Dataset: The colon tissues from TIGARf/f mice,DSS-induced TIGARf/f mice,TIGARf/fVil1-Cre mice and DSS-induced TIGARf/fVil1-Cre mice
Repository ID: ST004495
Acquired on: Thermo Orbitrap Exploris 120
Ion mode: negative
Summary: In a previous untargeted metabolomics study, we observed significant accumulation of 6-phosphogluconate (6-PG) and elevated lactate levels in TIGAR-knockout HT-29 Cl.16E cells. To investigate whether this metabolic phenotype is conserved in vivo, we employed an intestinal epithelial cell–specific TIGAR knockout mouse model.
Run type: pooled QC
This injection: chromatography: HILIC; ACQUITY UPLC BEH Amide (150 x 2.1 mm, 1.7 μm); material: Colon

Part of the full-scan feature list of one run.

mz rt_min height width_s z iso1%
122.9759 5.77 4.2e5 2 - -
134.8947 5.77 3.5e5 2 - -
662.0219 5.77 2.9e5 2 - -
411.9936 5.77 2.8e5 3 - -
81.9531 5.77 2.8e5 3 - -
281.9965 5.77 2.7e5 4 - -
793.0440 5.77 2.7e5 3 - -
137.9867 5.77 2.5e5 2 - -
809.0186 5.77 2.4e5 3 - -
80.9652 5.77 2.3e5 3 - -
121.9720 5.77 2.1e5 3 - -
74.0247 5.77 1.9e5 3 - -
898.0745 5.77 1.8e5 2 - -
443.0811 5.77 1.8e5 2 - -
194.9057 5.77 1.3e5 2 - -
201.0710 5.77 1.3e5 3 - -
94.9807 5.77 1.2e5 17 - -
135.9711 5.77 9.9e4 4 - -
418.0000 5.78 5.4e5 3 - -
211.0014 5.78 4.9e5 2 - -
543.0150 5.78 4.3e5 3 - -
116.0353 5.78 4.1e5 3 - -
433.9741 5.78 3.2e5 3 - -
217.0832 5.78 2.2e5 2 - -
350.1085 5.78 1.6e5 4 - -
203.0741 5.78 1.6e5 3 - -
668.0301 5.78 1.4e5 2 - -
918.0590 5.78 1.4e5 2 - -
560.9862 5.78 1.2e5 5 - -
105.0194 5.78 1.1e5 12 - -
332.0770 5.78 1.0e5 3 - -
206.0104 5.79 1.1e6 5 1 4
403.1024 5.79 9.4e5 5 1 12
96.0203 5.79 5.3e5 3 - -
580.9708 5.79 4.2e5 2 - -
564.9972 5.79 3.0e5 3 - -
160.0377 5.79 2.5e5 4 - -
145.0269 5.79 2.4e5 4 - -
116.9285 5.79 2.3e5 10 - -
396.2176 5.79 2.0e5 24 - -
460.1422 5.79 1.5e5 4 - -
500.0036 5.79 1.5e5 3 - -
136.0266 5.79 1.4e5 3 - -
368.2226 5.79 1.2e5 23 - -
161.0217 5.79 1.1e5 5 - -
353.0064 5.79 1.1e5 3 - -
487.1424 5.79 9.9e4 4 - -
341.0832 5.80 4.8e5 4 - -
119.0170 5.80 4.7e5 2 1 16
158.9391 5.80 2.9e5 21 - -
224.9589 5.80 2.3e5 2 - -
169.8777 5.80 2.0e5 23 - -
370.0161 5.80 1.8e5 2 - -
398.1232 5.80 1.5e5 6 - -
288.0135 5.80 1.3e5 2 - -
100.0040 5.80 1.2e5 14 - -
229.0078 5.80 1.1e5 3 - -
425.1230 5.80 1.1e5 6 - -
429.1358 5.80 1.0e5 8 - -
385.9897 5.80 1.0e5 2 - -
302.0728 5.80 1.0e5 6 - -
278.0881 5.81 3.4e5 4 - -
275.0320 5.81 2.2e5 2 - -
314.0649 5.81 1.2e5 4 - -
196.0591 5.81 1.2e5 3 - -
409.3108 5.82 1.1e6 14 1 31
210.0384 5.82 5.4e5 2 - -
221.0307 5.82 2.9e5 7 - -
204.0778 5.82 2.7e5 8 1 13
89.0244 5.83 9.8e5 5 - -
119.0170 5.83 4.4e5 5 - -
325.0890 5.83 1.8e5 8 1 16
238.9939 5.83 1.2e5 10 - -
162.9399 5.84 1.7e5 11 - -
239.0708 5.84 1.1e5 3 - -
172.9579 5.85 2.3e5 13 - -
167.8776 5.85 2.2e5 15 - -
116.9725 5.86 2.1e5 5 - -
154.9474 5.87 2.2e5 13 - -
103.0401 5.87 1.6e5 4 - -
319.0946 5.88 7.5e5 2 1 13
143.9914 5.88 6.8e5 6 - -
322.0691 5.88 5.8e5 2 1 8
401.0974 5.88 1.3e5 2 - -
335.0685 5.88 1.1e5 2 - -
209.0335 5.88 1.1e5 5 - -
223.0823 5.88 1.0e5 2 - -
173.0568 5.89 1.1e5 10 - -
143.9914 5.94 7.8e5 6 - -
360.0709 5.94 1.9e5 2 - -
119.9761 5.95 2.0e5 3 - -
119.9470 5.95 1.6e5 12 - -
232.9247 5.95 1.6e5 13 - -
181.0289 5.96 4.2e5 3 1 8
495.1698 5.97 2.4e5 4 1 21
132.8679 5.97 1.2e5 16 - -
177.0404 5.98 1.0e5 4 - -
139.0514 5.99 1.8e5 2 - -
111.0200 6.00 1.9e5 11 - -
498.3544 6.01 5.6e5 2 - -
235.9736 6.01 4.7e5 2 - -
87.0087 6.02 7.1e5 19 - -
320.9971 6.02 3.4e5 9 - -
731.0120 6.03 1.1e6 6 1 40
402.9995 6.03 8.2e5 7 - -
891.0247 6.03 6.6e5 4 - -
472.0036 6.03 6.3e5 8 - -
813.0149 6.03 6.2e5 6 - -
280.9787 6.03 5.7e5 6 - -
345.0150 6.03 5.1e5 7 - -
973.5297 6.03 4.2e5 4 - -
410.9869 6.03 4.2e5 8 - -
895.0177 6.03 3.5e5 6 - -
1043.5510 6.04 1.1e6 3 2 167
1014.0291 6.04 7.5e5 3 2 77
850.0229 6.04 6.0e5 4 - -
879.5466 6.04 5.5e5 3 - -
116.9725 6.04 4.9e5 8 - -
79.5607 6.04 4.9e5 3 - -
84.9906 6.04 4.1e5 5 - -
288.0077 6.04 4.0e5 4 - -
196.9943 6.04 4.0e5 5 - -
135.0424 6.04 4.0e5 6 - -
146.0345 6.04 3.9e5 2 - -
709.0203 6.04 3.7e5 5 - -
82.0036 6.04 2.8e5 6 - -
1002.5504 6.05 1.2e6 3 - -
88.5609 6.05 9.1e5 3 - -
973.0272 6.05 8.9e5 3 - -
783.0253 6.05 8.0e5 4 - -
203.0740 6.05 6.3e5 4 - -
70.4492 6.05 6.1e5 3 - -
97.6723 6.05 5.8e5 3 - -
492.9902 6.05 5.4e5 6 - -
201.0710 6.05 5.4e5 3 - -
106.7840 6.05 5.4e5 3 - -
362.9807 6.05 4.8e5 6 - -
552.0634 6.05 4.6e5 3 - -
932.5282 6.05 4.2e5 4 - -
370.0105 6.05 4.1e5 3 - -
526.9874 6.05 4.0e5 6 - -
838.0436 6.05 3.7e5 4 - -
96.7573 6.05 3.6e5 3 - -
990.0244 6.05 3.6e5 3 - -
447.0337 6.05 3.3e5 5 - -
865.0280 6.05 3.3e5 4 - -
690.9935 6.05 3.2e5 6 - -
552.0076 6.05 2.9e5 4 - -
173.0567 6.06 7.7e5 3 - -
932.0251 6.06 7.5e5 4 - -
627.0187 6.06 5.6e5 6 - -
127.9966 6.06 5.2e5 4 - -
76.2562 6.06 4.2e5 3 - -
891.5271 6.06 4.1e5 4 - -
949.0209 6.06 3.8e5 4 - -
444.9840 6.06 3.7e5 5 - -
388.0457 6.06 3.4e5 5 - -
452.0141 6.06 3.2e5 4 - -
99.0064 6.06 2.9e5 8 - -
283.0285 6.06 2.6e5 7 - -
656.9964 6.07 1.1e6 7 - -
485.0028 6.07 1.0e6 7 - -
242.0435 6.07 8.3e5 3 - -
574.9931 6.07 7.9e5 6 - -
509.0216 6.07 6.0e5 6 - -
636.0099 6.07 5.1e5 7 - -
381.0086 6.07 3.6e5 10 - -
608.9899 6.07 3.3e5 6 - -
263.0123 6.07 2.5e5 7 - -
463.0123 6.08 5.6e5 8 - -
545.0147 6.08 4.5e5 7 - -
427.0183 6.08 4.4e5 7 - -
119.0170 6.09 9.7e5 7 - -
299.0061 6.09 5.2e5 17 - -
307.9977 6.09 6.3e5 8 - -
554.0075 6.09 6.3e5 8 - -
1000.9822 6.09 1.3e5 3 - -
225.9945 6.10 7.4e5 8 - -
390.0001 6.10 7.0e5 8 - -
235.9736 6.10 6.4e5 5 - -
718.0125 6.10 2.9e5 3 - -
194.9887 6.10 1.7e5 3 - -
836.9763 6.10 1.7e5 3 1 28
303.0337 6.10 1.6e5 3 - -
182.0571 6.11 2.1e5 2 - -
119.0170 6.12 1.1e6 3 1 7
93.0207 6.12 1.0e6 3 - -
96.0203 6.12 4.9e5 9 - -
234.9758 6.12 2.5e5 21 - -
495.3804 6.12 1.6e5 3 - -
467.3489 6.12 1.3e5 3 - -
118.0159 6.12 1.1e5 3 - -
178.9838 6.12 1.0e5 4 - -
238.9482 6.12 1.0e5 2 - -
498.3547 6.13 6.8e5 3 1 28
470.3232 6.13 3.8e5 5 - -
145.0269 6.13 2.2e5 3 - -
442.2916 6.13 1.7e5 3 - -
249.1496 6.13 1.6e5 5 - -
754.9735 6.13 1.4e5 8 - -
672.9708 6.13 1.4e5 10 - -
203.0938 6.13 1.4e5 4 - -
398.1232 6.13 1.3e5 2 - -
323.0446 6.13 1.2e5 3 - -
128.0354 6.13 1.1e5 8 - -
298.1299 6.13 9.9e4 3 - -
204.0778 6.14 2.5e5 6 - -
119.9761 6.14 1.1e5 7 - -
124.0074 6.14 1.0e5 6 - -
637.4417 6.15 3.8e5 2 2 81
187.0976 6.15 1.3e5 3 - -
590.9675 6.15 1.1e5 13 - -
156.9909 6.16 2.8e5 71 - -
409.3108 6.17 9.4e5 11 1 31
524.3577 6.17 7.0e5 2 2 61
169.8777 6.18 1.8e5 126 - -
89.0244 6.19 5.2e5 10 - -
158.9391 6.19 2.2e5 24 - -
119.9470 6.20 1.7e5 6 - -
411.2733 6.22 1.7e5 3 2 66
118.9926 6.24 1.6e5 10 - -
167.8776 6.25 2.0e5 173 - -
147.0411 6.28 1.0e5 4 - -
232.9247 6.30 1.8e5 17 - -
116.9286 6.31 2.9e5 9 - -
211.0013 6.31 1.3e5 2 - -
597.3869 6.32 7.2e5 2 1 33
241.0119 6.33 4.8e5 3 1 8
303.0326 6.35 3.1e5 3 - -
325.0146 6.35 1.4e5 2 - -
119.9470 6.36 2.2e5 9 - -
132.8679 6.36 1.2e5 42 - -
116.9286 6.37 3.4e5 9 - -
334.0497 6.37 2.1e5 2 - -
194.9058 6.37 2.0e5 6 - -
695.5073 6.37 2.0e5 4 1 47
416.0522 6.37 1.6e5 2 - -
758.5032 6.37 1.5e5 2 1 34
170.0435 6.38 1.0e6 4 1 6
199.0700 6.38 2.6e5 2 - -
246.0295 6.38 2.0e5 3 - -
252.0465 6.38 1.5e5 3 - -
154.9474 6.39 3.8e5 42 - -
172.9579 6.39 3.5e5 44 - -
146.0823 6.40 9.9e5 3 1 5
220.1190 6.40 4.2e5 3 - -
321.0828 6.40 3.8e5 2 - -
105.0193 6.40 3.4e5 2 - -
101.0243 6.40 2.2e5 2 - -
498.3547 6.40 2.2e5 6 1 24
470.3232 6.40 1.3e5 6 1 22
597.2697 6.40 1.1e5 2 - -
241.0918 6.41 8.5e5 4 1 7
291.1675 6.41 7.6e5 2 - -
469.3393 6.41 7.3e5 3 1 32
112.0516 6.41 6.2e5 2 - -
173.0180 6.41 5.9e5 4 - -
119.0170 6.41 4.0e5 14 - -
75.0088 6.41 3.6e5 3 - -
72.9931 6.41 3.2e5 4 - -
197.0292 6.41 2.4e5 4 - -
145.0269 6.41 2.2e5 3 - -
128.0354 6.41 2.2e5 4 - -
83.0251 6.41 2.1e5 46 - -
187.1088 6.41 2.0e5 3 - -
444.2187 6.41 1.8e5 2 - -
459.2205 6.41 1.8e5 3 - -
165.0405 6.41 1.5e5 4 - -
146.0347 6.41 1.5e5 3 - -
86.0247 6.41 1.5e5 3 - -
71.0139 6.41 1.4e5 5 - -
112.0153 6.41 1.3e5 3 - -
131.0350 6.41 1.2e5 5 - -
209.1548 6.41 1.2e5 6 - -
118.0160 6.41 1.2e5 2 - -
144.0315 6.41 1.2e5 3 - -
253.1446 6.41 1.2e5 5 - -
133.0268 6.41 1.1e5 4 - -
298.1296 6.41 1.1e5 4 - -
121.0157 6.41 1.0e5 4 - -
89.0244 6.42 1.0e6 4 1 4
299.0876 6.42 8.2e5 4 1 11
261.1317 6.42 6.3e5 2 - -
213.0170 6.42 5.8e5 3 - -
392.2006 6.42 5.1e5 2 - -
654.3399 6.42 4.3e5 2 - -
523.2705 6.42 4.2e5 2 - -
545.2525 6.42 4.0e5 2 1 16
163.0248 6.42 3.4e5 4 - -
676.3215 6.42 3.1e5 2 - -
265.1030 6.42 2.7e5 3 - -
288.0515 6.42 2.6e5 4 - -
89.0374 6.42 2.3e5 3 - -
160.0376 6.42 2.2e5 3 - -
135.0424 6.42 2.2e5 3 - -
567.2346 6.42 2.0e5 3 1 20
414.1834 6.42 1.8e5 2 - -
73.0295 6.42 1.8e5 34 - -
807.3915 6.42 1.8e5 2 - -
135.0298 6.42 1.7e5 3 - -
80.0016 6.42 1.7e5 3 - -
103.0037 6.42 1.5e5 4 - -
430.1464 6.42 1.4e5 2 - -
117.0209 6.42 1.3e5 3 - -
359.0991 6.42 1.3e5 3 - -
131.0592 6.42 1.3e5 3 - -
112.9225 6.42 1.2e5 143 - -
136.0265 6.42 1.2e5 3 - -
97.0281 6.42 1.1e5 2 - -
109.0156 6.42 1.1e5 4 - -
583.2032 6.42 1.1e5 2 - -
161.0217 6.42 1.0e5 3 - -
119.0237 6.42 1.0e5 3 - -
589.2165 6.43 4.6e5 4 1 22
452.1387 6.43 4.1e5 4 - -
290.0882 6.43 2.8e5 2 - -
698.3041 6.43 2.0e5 2 - -
605.1899 6.43 2.0e5 3 - -
201.1246 6.43 1.9e5 2 - -
231.0275 6.43 1.2e5 4 - -
268.0133 6.43 1.1e5 3 - -
152.0441 6.43 1.0e5 4 - -
341.0715 6.43 1.0e5 4 - -
188.0208 6.44 2.1e5 5 - -
228.0514 6.44 2.0e5 7 - -
365.1161 6.44 2.0e5 4 - -
518.1683 6.44 1.9e5 2 - -
398.1232 6.44 1.7e5 6 1 18
425.1230 6.44 1.7e5 6 1 18
368.0907 6.44 1.5e5 4 - -
213.9970 6.44 1.1e5 3 - -
534.1417 6.44 9.9e4 4 - -
150.0422 6.45 2.5e5 24 - -
396.2176 6.45 1.9e5 144 - -
207.0635 6.45 1.5e5 21 - -
306.0402 6.45 1.3e5 3 - -
376.0709 6.45 1.1e5 3 - -
447.1198 6.45 1.0e5 5 - -
330.0210 6.45 1.0e5 2 - -
315.0808 6.46 2.6e5 4 - -
118.9926 6.46 1.8e5 17 - -
288.0617 6.46 1.1e5 4 - -
130.9922 6.47 1.0e5 5 - -
127.0013 6.49 1.1e5 28 - -
116.9286 6.50 3.0e5 8 - -
223.0200 6.51 3.1e5 15 1 6
241.0119 6.51 2.9e5 4 1 10
371.2182 6.51 2.0e5 3 1 21
116.9725 6.51 1.6e5 10 - -
143.9915 6.52 4.7e5 23 - -
305.0231 6.52 3.8e5 22 1 9
387.0256 6.52 2.1e5 14 1 13
232.9247 6.52 1.4e5 24 - -
119.9470 6.53 2.0e5 13 - -
299.0062 6.53 1.8e5 24 - -
186.0520 6.53 1.6e5 2 - -
290.0882 6.54 2.5e5 3 - -
173.0931 6.54 1.6e5 7 - -
116.0466 6.55 1.3e5 3 - -
198.0496 6.55 1.1e5 3 - -
118.0510 6.57 1.1e6 12 1 5
203.0285 6.57 6.0e5 11 - -
200.0540 6.58 3.2e5 10 1 8
127.0513 6.60 1.3e5 2 - -
85.0043 6.61 9.3e5 29 - -
124.0074 6.63 1.2e5 5 - -
241.0119 6.63 1.0e5 4 - -
174.0407 6.64 1.4e5 2 - -
119.0170 6.65 3.0e5 8 - -
118.9926 6.65 1.7e5 14 - -
115.0037 6.67 1.4e5 8 - -
156.0278 6.69 4.2e5 7 1 5
116.9286 6.69 3.4e5 7 - -
159.0023 6.69 1.1e5 7 - -
232.0139 6.70 1.9e5 7 - -
320.0341 6.70 1.3e5 7 - -
194.9058 6.71 2.4e5 22 - -
102.0561 6.71 1.9e5 3 - -
203.0869 6.71 1.3e5 16 - -
119.9470 6.73 2.1e5 8 - -
73.0295 6.73 1.3e5 9 - -
162.9399 6.75 1.2e5 22 - -
93.0207 6.77 5.4e5 5 - -
119.0170 6.77 3.0e5 8 - -
140.0466 6.78 1.3e5 5 - -
165.0193 6.79 6.3e5 3 1 9
121.0295 6.79 3.7e5 4 - -
228.0641 6.81 5.1e5 4 1 5
210.0537 6.81 3.1e5 4 1 7
124.0074 6.81 2.4e5 4 - -
152.0023 6.81 2.3e5 3 - -
134.8947 6.81 1.7e5 8 - -
217.9741 6.81 1.6e5 3 - -
195.9922 6.81 1.2e5 2 - -
546.2529 6.82 4.3e5 3 1 23
118.0510 6.84 7.0e5 4 - -
480.1226 6.84 1.6e5 4 - -
286.1021 6.84 1.5e5 2 - -
249.0163 6.84 1.1e5 5 - -
253.0095 6.84 1.1e5 4 - -
